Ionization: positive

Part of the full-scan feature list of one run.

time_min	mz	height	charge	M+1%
0.70	112.009	2.6e2	-	-
0.70	111.013	2.4e2	-	-
0.70	640.892	2.3e2	-	-
0.70	413.890	1.6e2	-	-
0.70	639.896	1.5e2	-	-
0.70	268.955	1.4e2	-	-
0.70	384.933	1.3e2	-	-
0.70	670.851	1.2e2	-	-
0.70	183.968	1.1e2	-	-
0.70	299.911	1.0e2	-	-
0.70	112.971	9.8e1	-	-
0.70	414.891	9.0e1	-	-
0.70	410.931	7.6e1	-	-
0.71	223.992	3.8e2	-	-
0.71	182.964	3.8e2	-	-
0.71	200.976	2.7e2	-	-
0.71	140.964	2.5e2	-	-
0.71	213.920	2.4e2	-	-
0.71	641.892	1.6e2	-	-
0.71	638.891	1.6e2	-	-
0.71	382.936	1.5e2	-	-
0.71	224.994	1.4e2	-	-
0.71	671.849	1.4e2	-	-
0.71	129.042	1.3e2	-	-
0.71	184.965	1.3e2	-	-
0.71	225.992	1.3e2	-	-
0.71	642.883	1.1e2	-	-
0.71	151.039	1.0e2	-	-
0.71	201.980	9.9e1	-	-
0.71	243.024	7.4e1	-	-
0.71	415.886	6.7e1	-	-
0.72	110.001	7.5e2	-	-
0.72	254.949	2.0e2	-	-
0.72	114.990	1.4e2	-	-
0.72	128.023	1.3e2	-	-
0.72	202.979	1.1e2	-	-
0.72	214.920	9.3e1	-	-
0.72	231.928	8.1e1	-	-
0.73	111.011	2.4e2	-	-
0.73	255.949	7.2e1	-	-
0.75	320.871	5.7e2	-	-
0.77	694.693	1.3e2	-	-
0.77	778.651	1.2e2	-	-
0.77	862.619	1.2e2	-	-
0.77	864.621	1.2e2	-	-
0.77	1116.501	1.1e2	-	-
0.77	946.583	1.1e2	-	-
0.77	510.794	6.5e1	-	-
0.78	526.766	3.6e2	-	-
0.78	274.880	2.7e2	-	-
0.78	442.804	2.6e2	-	-
0.78	528.766	1.8e2	-	-
0.78	878.597	1.6e2	-	-
0.78	964.552	1.5e2	-	-
0.78	780.654	9.7e1	-	-
0.79	290.847	2.9e3	-	-
0.79	542.738	1.5e3	-	-
0.79	458.776	1.1e3	-	-
0.79	292.851	9.9e2	1	5
0.79	460.776	4.8e2	-	-
0.79	632.665	3.0e2	-	-
0.79	710.664	2.4e2	-	-
0.79	374.817	2.3e2	-	-
0.79	626.702	2.1e2	-	-
0.79	628.702	1.4e2	-	-
0.79	1054.482	9.9e1	-	-
0.79	190.916	9.3e1	-	-
0.79	207.895	7.2e1	-	-
0.79	1039.514	6.8e1	-	-
0.79	206.881	1.7e3	-	-
0.79	122.924	1.1e3	-	-
0.79	544.738	7.9e2	1	9
0.79	208.888	5.7e2	-	-
0.79	380.773	2.5e2	-	-
0.79	124.926	2.3e2	-	-
0.79	796.634	1.4e2	-	-
0.79	1216.446	9.0e1	-	-
0.79	358.841	8.4e1	-	-
0.79	1036.512	7.6e1	-	-
0.79	1210.430	6.7e1	-	-
0.80	214.850	8.3e1	-	-
0.82	185.036	4.2e2	-	-
0.82	212.850	3.2e2	-	-
0.82	171.021	3.1e2	-	-
0.82	105.113	9.0e1	-	-
0.83	174.897	1.6e2	-	-
0.83	184.076	1.2e2	-	-
0.83	133.063	7.5e1	-	-
0.85	148.060	5.6e2	-	-
0.85	130.049	4.0e2	-	-
0.85	147.079	2.1e2	-	-
0.85	102.057	1.1e2	-	-
0.85	104.073	1.1e2	-	-
0.87	219.033	1.3e2	-	-
0.87	215.022	8.9e1	-	-
0.88	219.030	1.4e2	-	-
0.90	455.122	3.7e2	-	-
0.90	138.056	2.9e2	-	-
0.90	293.069	3.5e2	-	-
0.92	263.020	4.6e2	-	-
0.92	116.070	3.8e2	-	-
0.93	476.175	9.8e1	-	-
0.94	543.139	9.3e2	1	20
0.94	382.087	7.2e2	-	-
0.94	335.069	3.9e2	-	-
0.94	343.130	3.0e2	-	-
0.94	145.053	1.9e2	-	-
0.94	490.182	1.8e2	-	-
0.94	1065.332	1.7e2	-	-
0.94	505.187	1.5e2	-	-
0.94	123.058	1.3e2	-	-
0.94	685.251	1.3e2	-	-
0.94	163.063	1.1e2	-	-
0.94	523.196	1.0e2	-	-
0.94	1408.461	8.0e1	-	-
0.94	1750.593	6.6e1	-	-
0.95	325.119	5.1e2	-	-
0.95	383.088	4.8e2	1	22
0.95	276.125	3.6e2	-	-
0.95	127.041	3.1e2	1	9
0.95	883.269	8.2e1	-	-
0.95	541.144	7.7e1	-	-
0.95	696.230	6.9e1	-	-
0.96	348.076	7.2e2	1	15
0.96	723.208	3.7e2	1	33
0.96	738.164	1.7e2	-	-
0.96	576.112	9.8e1	-	-
0.96	514.135	7.9e1	-	-
0.96	261.042	6.8e1	-	-
0.97	396.043	7.9e1	-	-
0.99	517.010	8.2e1	-	-
1.01	517.019	8.2e1	-	-
1.12	277.977	7.9e1	-	-
1.29	118.089	1.4e2	-	-
1.30	348.074	8.6e2	1	14
1.30	146.094	8.3e1	-	-
1.31	277.037	7.8e1	-	-
1.34	185.010	6.4e1	-	-
1.41	150.060	1.3e2	-	-
1.42	133.034	6.7e1	-	-
1.43	150.062	1.2e2	1	9
1.47	125.028	7.6e1	-	-
1.47	113.026	6.7e1	-	-
1.47	222.064	6.7e1	-	-
1.48	337.094	2.5e2	2	29
1.49	437.982	2.5e2	-	-
1.50	393.990	3.4e2	1	16
1.50	129.019	2.6e2	-	-
1.50	139.005	2.5e2	1	12
1.50	438.989	2.4e2	-	-
1.50	111.010	8.3e1	-	-
1.50	322.092	8.0e1	1	18
1.69	322.094	1.0e2	-	-
1.75	322.089	9.1e1	-	-
1.77	141.963	6.8e1	-	-
1.81	330.068	6.5e1	-	-
1.83	332.140	1.9e2	1	15
1.83	113.038	1.1e2	-	-
1.87	613.175	2.0e2	-	-
1.88	165.055	4.1e2	-	-
1.88	307.084	3.1e2	2	34
1.88	136.078	2.2e2	1	12
1.88	147.046	1.0e2	-	-
1.88	484.127	9.7e1	-	-
1.88	614.168	7.0e1	1	44
1.88	408.015	6.4e1	-	-
1.89	101.025	1.6e2	-	-
1.89	289.979	7.5e1	-	-
1.89	308.092	7.4e1	-	-
1.96	132.102	3.5e2	-	-
1.96	348.077	2.6e2	-	-
1.98	269.114	2.7e2	-	-
1.98	136.065	2.7e2	1	13
1.98	141.960	6.4e1	-	-
2.05	152.059	1.4e2	-	-
2.05	284.105	7.6e1	-	-
2.17	229.160	7.4e1	-	-
2.55	167.094	1.5e2	-	-
2.55	121.087	9.0e1	-	-
2.60	158.965	7.8e1	-	-
2.65	384.123	7.2e1	-	-
2.66	370.006	6.4e1	-	-
2.73	219.138	1.1e2	-	-
2.93	474.184	3.0e2	1	27
2.98	158.964	7.7e1	-	-
3.10	235.149	1.2e2	1	14
3.15	448.201	3.3e2	1	24
3.20	188.071	5.1e2	-	-
3.20	205.101	2.0e2	-	-
3.20	189.078	8.0e1	-	-
3.25	158.965	8.4e1	-	-
3.26	561.255	1.1e2	-	-
3.35	231.173	1.0e2	-	-
3.51	611.175	7.6e1	-	-
3.53	158.967	7.4e1	-	-
3.58	158.965	8.3e1	-	-
3.61	581.153	4.5e3	1	30
3.61	1161.319	1.2e2	1	72
3.61	579.149	6.4e1	-	-
3.67	449.120	6.7e1	-	-
3.72	113.967	6.4e1	-	-
3.79	595.177	1.3e2	-	-
3.82	580.161	9.3e1	-	-
3.86	1161.312	9.8e1	1	72
3.86	581.153	4.7e3	-	-
3.86	582.164	1.5e3	1	25
3.86	563.151	1.4e2	-	-
3.86	580.153	1.3e2	-	-
3.86	613.153	1.0e2	-	-
3.86	245.192	7.6e1	-	-
3.86	634.077	6.9e1	-	-
3.88	1145.323	7.0e1	-	-
3.89	565.159	3.7e3	1	33
3.92	1274.257	1.0e2	-	-
3.93	612.175	2.7e3	1	24
3.93	610.165	2.0e2	-	-
3.93	664.086	1.8e2	-	-
3.93	665.095	1.5e2	-	-
3.93	1221.335	1.4e2	1	62
3.93	643.165	1.4e2	1	35
3.93	609.160	9.4e1	-	-
4.00	595.179	2.3e2	1	30
4.01	581.158	1.1e2	-	-
4.05	245.191	8.0e1	-	-
4.06	547.154	8.7e1	-	-
4.07	565.160	3.1e3	1	30
4.08	727.223	9.2e1	1	41
4.09	339.063	2.0e3	-	-
4.09	340.079	5.3e2	-	-
4.09	437.999	1.1e2	-	-
4.09	731.068	1.0e2	-	-
4.09	434.024	7.5e1	-	-
4.10	611.175	1.1e2	-	-
4.12	449.110	2.0e3	-	-
4.12	450.119	5.0e2	-	-
4.13	158.968	8.1e1	-	-
4.15	773.210	8.9e1	1	33
4.16	565.154	4.8e3	-	-
4.16	566.167	1.7e3	1	25
4.16	547.153	2.0e2	-	-
4.26	236.187	2.9e2	-	-
4.29	596.179	2.6e3	1	24
4.29	648.089	1.8e2	-	-
4.29	1242.259	1.1e2	1	90
4.30	617.156	7.8e1	1	30
4.34	480.232	2.5e2	-	-
4.34	481.242	8.1e1	-	-
4.39	757.209	5.2e3	1	32
4.39	565.163	1.3e2	-	-
4.42	787.221	3.2e3	1	36
4.42	626.190	2.5e3	1	26
4.42	482.247	1.6e2	1	25
4.42	678.098	1.5e2	-	-
4.42	679.106	1.1e2	-	-
4.43	463.135	1.5e2	-	-
4.46	480.233	2.2e2	-	-
4.50	158.965	9.5e1	-	-
4.51	482.251	1.0e2	-	-
4.52	683.156	6.1e2	-	-
4.56	433.120	2.9e2	1	27
4.58	787.223	8.2e1	-	-
4.65	339.078	1.9e2	-	-
4.65	323.135	6.5e1	-	-
4.66	757.208	3.0e2	1	48
4.66	503.203	2.5e2	1	34
4.66	538.235	7.0e1	-	-
4.68	787.217	7.7e1	-	-
4.69	147.046	6.6e1	-	-
4.72	463.132	3.0e2	-	-
4.74	449.113	2.1e2	1	23
4.74	339.079	9.2e1	-	-
4.75	339.083	9.4e1	-	-
4.76	479.133	7.0e1	-	-
4.77	321.066	1.1e2	-	-
4.81	158.965	1.1e2	-	-
4.85	801.238	4.6e3	1	36
4.86	741.215	3.3e3	1	35
4.86	493.143	4.7e2	1	27
4.87	771.222	7.1e3	1	32
4.87	331.086	5.0e2	1	19
4.87	825.137	7.0e1	-	-
4.88	824.145	7.0e1	-	-
4.90	347.085	7.1e1	-	-
4.91	655.199	2.2e2	1	31
4.95	515.163	2.1e2	-	-
4.96	158.963	8.7e1	-	-
5.03	639.203	8.7e2	1	30
5.10	577.166	2.9e2	1	30
5.12	625.188	2.5e2	1	34
5.12	741.216	3.7e2	1	36
5.17	771.228	3.0e2	1	50
5.23	353.096	2.3e2	-	-
5.26	859.210	3.4e2	-	-
5.29	493.130	3.8e3	-	-
5.29	494.141	1.3e3	-	-
5.29	985.278	7.4e2	1	50
5.29	495.151	2.9e2	1	26
5.29	331.088	9.3e1	-	-
5.29	1039.196	8.4e1	1	41
5.30	495.154	2.7e2	-	-
5.30	353.093	1.6e2	1	16
5.30	492.134	8.0e1	-	-
5.32	214.185	6.6e1	-	-
5.33	463.130	3.0e2	1	22
5.39	158.967	1.1e2	-	-
5.50	831.247	2.7e2	1	33
5.51	493.144	3.4e2	1	29
5.53	689.218	3.9e2	1	39
5.53	515.163	1.8e2	-	-
5.54	719.229	5.7e2	1	37
5.65	719.229	6.5e1	-	-
5.67	801.237	1.9e2	-	-
5.68	130.969	6.7e1	-	-
5.72	689.220	4.6e2	1	35
5.83	557.176	2.0e2	1	35
5.86	141.963	6.9e1	-	-
5.86	113.967	6.9e1	-	-
5.99	130.970	7.7e1	-	-
6.05	158.965	1.3e2	-	-
6.14	689.227	7.2e1	-	-
6.40	761.241	1.1e3	1	33
6.40	557.174	5.1e2	1	28
6.40	796.279	2.1e2	1	44
6.40	801.229	1.1e2	-	-
6.40	873.197	9.2e1	-	-
6.74	141.962	7.7e1	-	-
6.79	113.967	7.7e1	-	-
6.88	158.966	1.2e2	-	-
6.97	158.964	1.4e2	1	11
7.07	141.962	7.1e1	-	-
7.08	331.088	2.9e2	-	-
7.09	332.100	6.3e1	-	-
7.09	158.966	1.4e2	-	-
7.11	527.166	1.3e2	1	36
7.14	158.967	1.1e2	-	-
7.15	266.067	9.1e1	-	-
7.15	293.217	3.2e2	1	20
7.15	710.381	2.2e2	1	66
7.15	713.387	7.5e1	1	42
7.16	351.221	1.7e2	-	-
7.16	195.143	1.5e2	-	-
7.16	383.161	7.6e1	-	-
7.17	275.204	4.7e2	1	25
7.29	527.166	8.1e1	-	-
7.48	130.970	7.3e1	-	-
7.58	714.415	2.0e2	1	59
7.58	353.239	1.6e2	-	-
7.59	366.156	8.8e1	1	29
7.59	717.429	6.8e1	1	31
7.59	295.233	2.6e2	1	22
7.59	266.067	9.4e1	-	-
7.59	307.094	8.8e1	-	-
7.59	149.136	7.3e1	-	-
7.60	195.141	1.8e2	1	23
7.60	277.222	1.7e2	-	-
7.69	279.100	1.0e2	-	-
7.69	483.247	6.8e1	-	-
7.70	161.134	2.1e2	-	-
7.70	197.155	8.3e1	-	-
7.70	269.093	8.2e1	-	-
7.70	238.068	1.1e2	-	-
7.70	269.088	8.1e1	-	-
7.71	179.145	2.7e2	-	-
7.71	238.072	1.2e2	-	-
7.81	130.970	6.8e1	-	-
7.86	158.965	1.4e2	-	-
7.93	567.325	6.9e1	-	-
7.95	549.316	1.7e2	1	30
8.02	141.964	8.3e1	-	-
8.32	158.964	1.4e2	-	-
8.33	141.963	8.3e1	-	-
8.41	130.969	7.4e1	-	-
8.42	113.967	8.1e1	-	-
8.82	158.965	1.3e2	-	-
9.11	432.247	1.6e2	1	28
9.12	387.189	3.4e2	-	-
9.14	418.232	9.4e1	1	40
9.15	388.193	1.1e2	-	-
9.32	141.962	6.5e1	-	-
9.35	141.964	7.2e1	-	-
9.51	158.963	1.1e2	1	12
9.61	141.965	7.6e1	-	-
9.86	141.962	7.6e1	-	-
10.03	113.969	6.4e1	-	-
10.30	353.276	1.5e2	-	-
10.35	158.965	9.8e1	-	-
10.37	694.410	6.4e1	1	46
10.48	476.288	1.1e2	1	24
10.49	476.281	9.7e1	-	-
10.54	518.333	4.6e2	1	28
10.59	730.296	6.9e1	-	-
10.63	730.306	7.2e1	1	53
10.64	353.277	1.7e2	-	-
10.64	694.411	9.4e1	-	-
10.71	476.287	1.5e2	1	30
10.76	518.334	3.6e2	1	29
10.82	141.965	6.4e1	-	-
10.82	158.964	8.4e1	-	-
10.99	141.964	7.0e1	-	-
11.01	277.222	2.2e2	-	-
